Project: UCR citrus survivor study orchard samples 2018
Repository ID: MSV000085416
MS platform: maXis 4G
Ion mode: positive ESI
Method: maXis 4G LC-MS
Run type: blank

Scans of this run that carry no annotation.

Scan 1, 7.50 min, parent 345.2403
81.0318 486
81.0728 112
120.0876 109
125.0527 119
140.0058 149
141.0944 139
149.1272 103
162.1537 155
163.0355 129
166.9379 99
174.0638 155
174.9990 139
183.0955 112
203.1763 136
213.0590 106
229.0831 139
243.1720 999
244.1801 175
261.1847 142
300.1071 169
311.0059 116
340.0336 112

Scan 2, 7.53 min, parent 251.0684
85.0276 89
107.0854 97
111.0453 110
123.0760 100
127.0939 134
191.1063 94
193.0842 73
195.0669 113
230.0089 97
238.1049 105
251.0693 999

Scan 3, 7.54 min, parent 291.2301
103.0324 71
111.0801 62
143.0239 86
185.0552 57
190.0519 59
191.0220 59
214.0600 60
214.9343 102
230.0886 110
231.0894 80
233.1964 71
249.0348 80
251.0696 999
253.0213 66
253.0814 59
258.0802 91
268.9974 64
269.0778 373
272.0547 80
276.0777 88
287.0833 113
291.2312 318

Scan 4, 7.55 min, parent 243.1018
128.0605 52
131.0486 450
132.0529 38
143.0512 36
145.0655 45
159.0415 130
173.0618 75
175.0385 106
185.0604 39
187.0386 173
188.0463 40
189.0543 737
190.0595 75
201.0545 220
204.0758 51
212.0840 63
213.0534 89
213.0904 54
216.0737 41
228.0815 38
229.0527 38
243.1032 999

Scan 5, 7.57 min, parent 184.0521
84.9592 267
85.0305 174
113.0362 197
126.0305 250
126.9751 168
128.9357 139
133.0422 320
134.0187 221
140.0450 203
140.1045 99
141.9598 238
143.0279 285
143.9197 157
147.0203 168
148.0262 75
152.0302 482
156.0275 209
161.0374 749
161.1363 232
163.0813 93
169.0297 139
170.0442 999

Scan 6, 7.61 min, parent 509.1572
97.0627 38
163.1492 87
181.0892 48
251.0678 356
252.0661 42
265.0813 409
266.0873 65
267.0994 67
280.1244 42
281.0782 999
282.0843 169
283.0912 40
285.0474 40
299.0788 159
300.0964 54
349.1369 42
382.0826 54
388.1047 42
392.1141 43
394.0876 40
401.1151 64
441.0895 41

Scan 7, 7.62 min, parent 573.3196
81.0331 104
125.0581 165
183.0981 97
197.8681 75
243.1732 380
244.1841 69
249.1860 88
303.0436 57
317.0020 73
332.0722 60
343.0399 57
345.2419 999
346.2393 100
347.2368 62
349.1414 782
351.1230 72
379.0753 92
455.1945 66
460.1158 70
485.1617 70
504.9113 57
561.1541 79

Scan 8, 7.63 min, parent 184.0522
97.9664 77
113.9628 77
115.9437 69
118.9239 69
133.0253 93
138.1329 143
140.0430 91
141.9607 170
143.0258 123
144.9880 60
152.0304 263
155.0875 85
156.1039 82
158.0715 71
160.0466 126
161.0335 123
169.9509 107
170.0421 999
171.0463 255
176.9060 91
179.0482 118
181.8941 80

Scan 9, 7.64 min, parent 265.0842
84.9548 86
95.0854 104
124.9510 72
140.0757 122
147.1158 79
152.0631 111
156.8949 122
159.0228 147
177.0416 338
178.9917 47
182.0470 119
195.0567 111
200.0602 108
203.0646 133
204.0419 93
218.0710 237
228.0900 108
229.0944 75
235.0470 162
237.7567 43
265.0862 999

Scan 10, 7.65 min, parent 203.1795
95.0834 166
109.1019 254
123.1135 188
131.9748 158
145.0612 162
150.0348 123
161.1355 118
168.0407 158
169.0481 149
172.0281 219
176.9521 75
177.1069 118
178.0566 166
179.0524 219
181.1298 188
187.0587 232
191.0386 123
194.0520 206
199.0672 215
200.0834 114
201.0758 175
203.1816 999

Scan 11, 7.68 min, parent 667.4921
81.0298 118
123.0815 259
125.0567 190
126.0585 115
144.9757 124
151.1116 111
183.0973 200
243.1724 481
244.1769 239
266.0878 108
284.9595 131
293.0655 151
345.2411 999
346.2410 151
347.2537 187
349.1430 593
429.1250 115
480.9345 111
516.5759 115
532.0295 157
533.2676 118
614.8511 111

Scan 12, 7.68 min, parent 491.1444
81.0712 37
123.0395 38
136.0639 36
147.0357 51
189.0543 39
203.1756 38
229.0945 46
243.0688 43
251.0656 77
261.1815 43
264.1140 49
265.0835 999
266.0878 157
267.0744 78
267.0996 88
269.0782 75
281.0101 46
281.0728 55
286.0565 67
355.9234 38
386.1125 106
437.5302 37

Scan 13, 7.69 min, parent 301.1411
119.0506 95
123.0407 101
128.9536 136
135.0817 143
147.0438 86
159.0564 86
160.0416 114
175.0397 999
175.0956 127
176.0421 95
178.0510 108
197.1126 105
231.1048 330
241.1395 190
281.0782 200
281.7597 130
284.3213 89
285.0541 193
287.0707 155
290.0814 406
299.2789 108
301.1433 676

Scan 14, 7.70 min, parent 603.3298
81.0328 58
93.0687 44
125.0572 300
133.1046 56
175.1152 58
229.0885 46
233.0938 48
243.1745 345
244.1753 90
264.0765 54
272.0767 88
280.9992 49
281.0901 85
297.0511 45
345.2410 999
346.2427 139
349.1411 407
350.1376 114
386.1131 218
387.0528 46
455.2288 45
579.0984 51

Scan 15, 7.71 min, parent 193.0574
114.0424 130
122.0128 185
123.0847 55
128.0652 125
128.9511 157
129.0709 120
133.0368 208
135.0437 550
143.0289 185
147.0662 194
150.0849 83
152.0303 833
153.0664 153
159.0358 190
161.0366 962
169.0583 171
169.9492 180
170.0406 999
171.0114 111
173.0598 157
189.9028 97
193.0586 342

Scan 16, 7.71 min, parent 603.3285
81.0297 133
119.0876 126
125.0569 165
229.0861 92
243.1717 205
244.1733 131
259.0891 108
259.1689 79
261.1806 102
275.0392 87
281.0794 88
281.1288 82
282.0799 75
328.0444 79
345.2412 999
346.2377 218
349.1365 691
361.0619 103
369.1091 79
372.1219 105
386.1027 82
579.1069 146

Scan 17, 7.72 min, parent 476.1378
156.9821 34
189.0518 33
229.0839 130
245.1152 45
250.1216 31
251.0692 999
252.0738 72
269.0809 204
285.0445 34
370.1185 31
371.1018 64
372.1017 34
380.1073 49

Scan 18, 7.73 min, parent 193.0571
84.9580 158
105.0685 152
109.0976 198
131.0457 237
133.0638 198
134.0208 615
135.0425 226
143.0216 237
152.0272 406
152.9468 164
155.1675 169
161.0351 841
162.0220 186
168.0557 226
170.0143 147
170.0406 999
178.0571 356
179.0453 423
179.0813 282
182.0526 158
187.0582 186
191.0617 226

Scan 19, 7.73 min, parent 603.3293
81.0315 110
147.1186 61
193.0487 41
202.9896 58
241.1435 39
243.1744 332
244.1793 59
261.1810 104
265.1152 61
273.0773 76
278.1276 40
281.0760 158
296.1254 54
345.2428 999
346.2509 118
349.1407 382
386.1231 62
491.1446 68
531.1792 43
558.5878 41
560.8597 43
588.9108 44

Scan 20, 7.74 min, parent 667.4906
81.0314 284
125.0575 247
205.0460 96
228.0810 104
237.1258 109
243.1708 129
244.1781 148
277.2167 92
278.1771 92
343.2386 92
345.2412 999
346.2396 433
349.1405 569
359.2547 161
369.1481 109
405.1276 94
410.7981 99
440.1245 101
442.0565 96
451.1103 92
454.9808 92
549.2725 92

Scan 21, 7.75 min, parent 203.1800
95.0870 369
119.0830 418
133.1022 452
137.9623 111
139.9875 164
145.1049 157
147.0183 125
147.1180 359
149.0072 153
158.0336 125
159.0426 320
161.0384 129
161.1351 686
169.0184 150
169.0427 111
177.0490 292
178.0599 125
181.0616 268
182.0526 143
192.0384 491
201.0743 348
203.1810 999

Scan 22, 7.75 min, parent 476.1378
161.0519 30
163.1559 41
229.0841 145
245.1143 53
251.0690 999
252.0700 110
257.0632 44
259.9229 30
266.0628 48
267.0333 71
269.0775 100
275.0778 45
371.1059 87
420.3639 33

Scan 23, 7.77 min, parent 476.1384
159.0334 52
179.0513 67
183.9995 44
186.0583 44
186.9385 39
229.0825 77
230.0898 87
233.0779 44
241.0281 37
248.0639 40
251.0672 999
252.0732 121
257.0606 36
266.0663 71
267.0404 70
269.0780 249
270.0882 54
270.9268 38
285.0393 76
335.0099 40
356.1289 38
371.1007 257

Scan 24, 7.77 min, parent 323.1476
123.0415 93
143.0872 91
158.1037 105
159.0372 100
187.0766 91
203.0732 93
205.1174 95
219.1702 91
229.0440 148
239.0697 217
269.1172 167
271.1009 93
272.9208 95
273.0791 122
281.0790 999
282.0838 262
285.1036 105
290.0845 172
298.1163 98
321.1525 250
321.2394 222
323.1469 744

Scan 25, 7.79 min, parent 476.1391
146.0719 44
156.0036 53
175.0400 79
186.1265 42
197.0804 57
199.0628 59
208.9945 44
213.0544 116
217.9729 44
229.0801 184
243.1075 48
251.0667 999
251.1258 54
252.0694 177
257.0648 76
266.0685 131
269.0857 397
365.1150 58
371.1027 401
371.8048 48
465.0247 50
466.5291 45

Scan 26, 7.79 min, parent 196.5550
80.9461 79
121.0150 65
124.0319 82
128.0603 163
129.0640 65
134.0196 299
138.0312 86
143.0235 103
152.0294 675
153.0688 114
154.0716 91
155.0594 91
157.0623 84
161.0357 999
161.1988 103
167.0850 65
170.0408 744
173.0600 149
179.0276 110
182.0377 89
185.0565 77
193.0571 313

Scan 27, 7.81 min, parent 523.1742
105.0716 132
211.0741 116
243.0641 129
257.0632 129
261.9878 119
265.0179 184
265.0811 999
266.0904 438
267.1027 335
267.7897 119
280.1838 116
281.0800 938
297.1180 132
300.0902 135
327.1659 135
361.0627 164
363.0560 142
371.1078 145
379.0811 132
406.1366 151
414.1589 139
416.1055 126

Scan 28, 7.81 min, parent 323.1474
95.0872 115
153.0705 179
159.0803 121
168.0523 158
177.0130 115
195.0562 132
213.0561 150
229.0911 115
239.0665 161
241.0454 107
243.0560 118
255.0604 179
271.1089 141
274.0608 150
281.0788 999
282.0751 300
290.0709 135
297.1241 170
299.0932 179
300.0974 107
321.1484 147
323.1474 481

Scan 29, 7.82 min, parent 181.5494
81.0334 144
97.9709 110
117.0105 144
119.9582 123
131.9671 99
132.0329 133
140.9530 86
141.0218 280
141.9600 127
143.0227 127
154.1026 140
159.0319 147
159.9634 130
160.9834 86
161.0361 346
164.0410 130
168.0444 120
169.9401 120
170.0654 130
171.0814 103
171.9837 103
177.0495 999

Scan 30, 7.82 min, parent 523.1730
121.0998 100
139.0069 59
161.1301 58
193.0853 53
195.0544 58
197.0784 58
257.0452 56
265.0840 999
266.0866 94
267.0657 109
267.0975 209
276.8895 76
281.0782 170
299.0452 62
299.0916 127
335.1389 65
340.9540 61
345.0482 56
353.2778 71
390.0748 56
405.1237 58
521.1340 102

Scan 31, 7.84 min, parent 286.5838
83.0852 158
90.9770 153
93.0724 200
133.0390 177
137.0359 167
158.0717 153
168.0540 153
187.0372 144
195.0977 135
211.0703 214
213.0559 172
229.0333 153
229.0867 730
233.9902 158
241.0827 158
257.0623 325
265.0912 153
266.0687 325
271.0305 139
273.1013 242
275.0724 999
285.0457 274

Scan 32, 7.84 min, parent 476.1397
189.0525 36
199.1072 34
211.0751 40
213.0586 37
229.0863 113
245.1262 58
249.0482 46
251.0686 999
252.0747 65
266.0689 48
269.0788 136
298.0067 33
362.0934 32
362.3534 49
371.1063 159
380.1027 58

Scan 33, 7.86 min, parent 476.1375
229.0837 88
248.0522 33
251.0686 999
252.0765 62
266.0693 51
269.0814 157
371.1074 113

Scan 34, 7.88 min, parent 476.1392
95.0853 33
137.0509 36
149.0956 33
174.9943 34
200.0490 32
229.0863 128
245.1169 124
248.0576 57
251.0686 999
251.9560 38
252.0859 78
257.0492 35
266.0746 161
269.0843 240
275.0665 41
275.0932 52
338.2387 32
362.0948 50
363.0905 48
371.1072 219
371.6627 33
380.1050 55

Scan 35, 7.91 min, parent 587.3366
125.0582 146
137.0603 73
184.1018 125
189.0907 73
211.0798 79
229.0907 108
243.1715 269
244.1737 165
251.0752 151
265.0837 286
303.0438 84
318.1283 97
328.1599 86
345.2415 999
346.2417 187
349.1431 262
357.9012 73
476.1377 168
501.2697 78
502.7788 81
541.1208 84
551.1215 98

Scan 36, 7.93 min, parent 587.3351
81.0312 137
125.0555 407
180.8849 144
189.0527 140
207.0528 192
243.1691 578
265.0847 527
266.0702 215
267.0992 222
267.1233 157
271.0989 137
290.0892 157
292.9299 140
345.2377 999
346.2465 428
347.2615 168
349.1435 828
350.1509 212
364.2477 209
371.1034 329
443.0592 171
476.1357 260

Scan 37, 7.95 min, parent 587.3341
81.0305 253
125.0536 278
139.0036 119
243.1749 306
263.1320 137
263.1811 109
265.0862 388
266.0857 191
273.9195 112
275.0803 186
301.1577 107
332.0541 109
338.8842 107
345.2408 999
346.2488 166
349.1410 522
364.0705 199
371.1061 301
380.9941 164
413.2568 124
476.1596 114
477.1587 129

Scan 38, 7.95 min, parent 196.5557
123.0066 62
124.0339 57
129.0707 118
134.0207 329
143.0256 267
149.8060 57
152.0319 581
153.0694 87
154.0702 57
156.0602 57
161.0366 999
165.0203 115
165.0799 60
168.0061 58
170.0410 994
171.0357 71
173.0495 139
179.0451 300
182.0500 199
185.0577 73
191.0573 57
193.0584 131

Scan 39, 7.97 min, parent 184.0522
97.9911 233
113.9626 193
119.9589 240
129.0238 246
130.0165 280
137.0731 253
141.9588 380
144.0275 280
155.0812 180
156.1431 286
159.9753 400
160.0175 220
161.0376 333
161.0671 180
161.0967 226
163.9722 266
170.0407 999
171.0361 233
173.0461 313
178.0530 280
179.0466 240
182.0490 979

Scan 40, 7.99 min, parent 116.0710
82.9952 71
110.9594 110
116.0708 999

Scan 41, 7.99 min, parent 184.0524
84.9588 319
100.9457 230
115.0278 236
115.0531 219
130.0705 225
131.9636 189
134.0195 775
138.9921 313
141.9597 266
142.0431 260
144.9964 171
151.0105 219
160.9837 219
161.0360 627
166.0962 331
168.0424 165
169.0581 165
170.0404 999
173.0472 491
177.9401 165
177.9563 165
182.0502 467

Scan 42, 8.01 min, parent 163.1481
81.0769 146
93.0686 119
96.0891 99
98.9868 150
99.0426 255
107.0429 143
107.0873 204
116.0535 119
117.0573 112
142.0459 109
144.0263 136
146.0577 102
152.0304 105
152.1875 119
156.0857 61
161.0353 99
163.1496 999

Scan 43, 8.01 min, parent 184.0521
106.0249 438
110.0991 202
115.9726 298
119.9629 245
123.0328 272
134.9902 193
141.9661 342
152.0612 272
153.0665 175
157.0627 911
159.9651 245
161.0373 762
166.0728 228
169.0495 359
170.8671 123
172.0787 386
178.0585 184
179.0484 535
182.0492 999

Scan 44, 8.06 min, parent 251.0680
105.0353 135
123.0400 94
136.0099 173
163.1182 101
175.1362 128
217.2044 94
251.0702 999

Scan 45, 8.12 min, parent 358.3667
133.0308 55
135.0776 66
135.8413 75
161.1308 53
182.9418 60
185.0634 53
219.1749 100
220.9798 71
235.0258 60
236.0414 55
250.0032 66
266.0707 68
267.1078 55
285.0419 60
287.0490 53
289.1172 70
317.1399 51
324.1859 55
336.0426 77
351.0180 51
351.1046 60
358.3644 999

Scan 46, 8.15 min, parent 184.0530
84.9586 279
98.9617 156
107.0723 206
123.0824 279
134.0175 140
137.9703 184
141.9592 167
143.0228 458
150.1459 184
152.0315 999
159.9675 536
161.0347 452
170.0409 580
173.0464 184
175.0379 140
177.0447 201
178.0583 151
179.0020 257
179.0445 631
182.0529 257
182.0722 156

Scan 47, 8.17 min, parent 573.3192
81.0312 187
82.0341 67
125.0559 98
135.1154 39
183.1002 58
243.1738 222
251.0634 50
252.0584 57
268.1241 46
272.0936 39
281.0779 48
291.0677 40
305.0736 44
306.3137 52
345.1807 65
345.2388 999
346.2437 273
347.2531 59
349.1400 378
441.6524 44
472.1280 52
551.1207 44

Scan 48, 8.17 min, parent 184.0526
84.9598 244
95.0841 338
114.9568 299
123.0748 244
124.0368 291
128.9479 252
129.0681 370
134.0208 252
139.1102 228
143.9950 354
144.0133 268
152.0305 559
159.9674 448
161.0369 999
163.1209 362
169.0553 260
170.0487 252
170.0695 370
179.0468 637
181.0623 338
182.0493 496
184.0494 291

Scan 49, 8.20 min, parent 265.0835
86.0230 105
99.9887 105
119.0844 154
147.0380 105
155.0806 122
160.8778 98
166.0676 122
173.0342 119
179.0241 98
195.0553 136
200.0624 150
209.1166 129
214.9854 171
218.0670 238
219.0534 115
221.1457 154
231.0845 199
247.0971 129
250.0247 147
253.0165 105
259.0441 101
265.0871 999

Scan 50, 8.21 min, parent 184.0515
90.9458 274
93.0692 205
97.9682 356
114.9532 205
121.0644 274
125.0985 205
132.0265 308
132.9668 233
137.0596 356
141.9610 513
142.0484 637
143.0246 520
152.0339 308
157.0722 240
159.9661 540
161.0368 999
165.0744 246
169.0564 383
170.0451 459
178.0533 280
179.0455 226
182.0548 581

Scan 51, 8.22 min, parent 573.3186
81.0325 175
125.0584 262
132.1367 70
149.1342 107
184.0466 72
230.9493 78
241.1624 70
243.1727 237
244.1755 190
263.9670 80
309.0045 76
321.0527 76
333.0651 70
345.2418 999
346.2416 382
349.1390 861
379.0830 81
379.9630 74
386.2592 74
405.1046 72
476.5717 76
542.1373 78

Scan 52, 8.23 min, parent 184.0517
97.9700 91
111.0841 94
113.9591 47
123.0840 116
128.0741 236
134.0227 298
138.0347 109
141.9570 200
143.0257 280
152.0294 243
157.0637 87
161.0382 145
167.0389 113
170.0402 999
171.0722 113
177.9727 105
179.0228 73

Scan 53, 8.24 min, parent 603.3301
81.0321 89
125.0579 216
155.0797 76
183.1020 83
243.1691 474
244.1793 118
272.0680 94
277.9489 87
279.7066 83
281.0770 240
282.0894 78
310.9561 72
333.0197 78
345.2406 999
346.2418 305
349.1423 690
381.0959 81
381.2128 74
387.1218 80
415.0495 113
416.0201 78
491.1480 113

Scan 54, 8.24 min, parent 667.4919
81.0283 333
97.0620 120
107.0716 181
125.0567 216
159.0359 120
184.0719 138
186.9626 138
243.1697 623
263.0468 124
286.0139 128
289.0211 124
339.1474 205
340.2780 131
345.2427 999
346.2404 251
349.1498 290
386.9547 138
394.2322 135
432.0903 120
481.1060 124
529.0574 120
634.1348 135

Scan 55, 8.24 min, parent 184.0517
102.9703 93
116.9731 148
117.9706 89
129.0692 178
140.9489 110
143.0237 182
143.9564 97
159.9713 318
161.0353 999
166.8324 165
170.0389 686
172.0497 152
173.0465 190
177.0503 152
179.0454 51

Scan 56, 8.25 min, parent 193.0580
96.0856 95
108.0527 98
124.0352 103
134.0204 226
135.0446 271
137.0293 109
140.0600 112
142.0097 92
150.9374 100
152.0303 215
152.9457 148
153.9597 95
155.0849 165
157.8937 193
160.9863 100
161.0378 999
164.0406 148
170.0413 644
170.9708 126
171.0422 128
178.0540 103
179.0498 285

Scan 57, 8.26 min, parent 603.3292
81.0305 138
125.0573 379
183.0972 253
189.0492 89
196.1066 119
201.0496 98
210.9116 122
233.0029 96
243.1714 454
244.1731 229
267.0958 89
282.0864 154
285.0456 103
335.0402 101
345.2392 999
346.2350 241
349.1469 697
350.1348 227
363.0561 89
371.0423 136
377.1234 157
579.1008 101

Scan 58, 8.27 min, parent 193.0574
103.0394 217
123.0071 199
129.0380 156
133.0380 193
133.1034 175
135.0416 530
141.0687 162
143.0219 265
151.9941 259
152.0310 385
152.0845 126
157.0632 144
160.0447 620
161.0354 559
168.0303 175
168.0576 187
168.9925 156
170.0422 813
178.0625 295
179.0504 169
185.0629 144
193.0581 999

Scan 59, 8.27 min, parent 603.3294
91.0572 73
94.9780 55
125.0569 95
143.0662 63
146.1062 57
192.9385 60
230.0952 55
233.9993 55
243.1734 273
244.1805 62
281.0732 103
330.0707 55
345.2415 999
346.2384 80
349.1440 502
350.1410 98
373.0719 57
376.1267 88
378.9636 56
386.1154 131
388.0493 62
583.4609 60

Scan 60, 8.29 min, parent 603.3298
81.0312 128
125.0602 514
152.0299 90
183.0972 137
243.1761 420
267.0383 90
280.1301 186
281.0776 124
290.0851 100
300.0938 124
345.2398 999
346.2465 293
349.1367 598
350.1500 94
371.1123 83
377.0984 198
377.2323 115
379.6530 81
391.1429 92
484.1556 87
491.1477 102
600.5090 105

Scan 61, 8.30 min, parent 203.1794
84.9596 434
131.9702 434
134.0206 513
143.9740 473
147.1065 460
157.0633 447
159.0429 473
160.0160 447
160.0485 513
161.0351 776
168.0439 894
169.0241 592
173.0572 526
174.0548 473
177.0494 973
185.0556 486
186.0548 894
189.0631 460
190.0619 486
191.0663 500
192.0363 999
201.0756 539

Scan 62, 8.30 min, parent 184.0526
97.9917 335
116.9735 248
131.9743 350
133.0258 335
134.0199 314
136.9943 321
137.9688 270
143.0233 299
143.8930 299
144.0923 262
149.9297 248
151.0145 321
152.0345 430
153.9552 423
155.0584 343
155.0868 430
157.0266 299
161.0338 802
161.1043 314
170.0408 999
172.0391 262
182.0420 554

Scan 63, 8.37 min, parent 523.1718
121.0625 107
236.7779 94
263.2012 97
264.0266 110
264.9778 104
265.0876 999
266.0853 490
267.0254 110
267.1030 391
281.0832 566
282.0868 172
285.0465 125
286.0867 149
293.1033 97
299.0883 112
321.2324 97
379.6561 104
405.1178 112
409.1015 97
476.1762 115
500.0594 97
521.1339 97
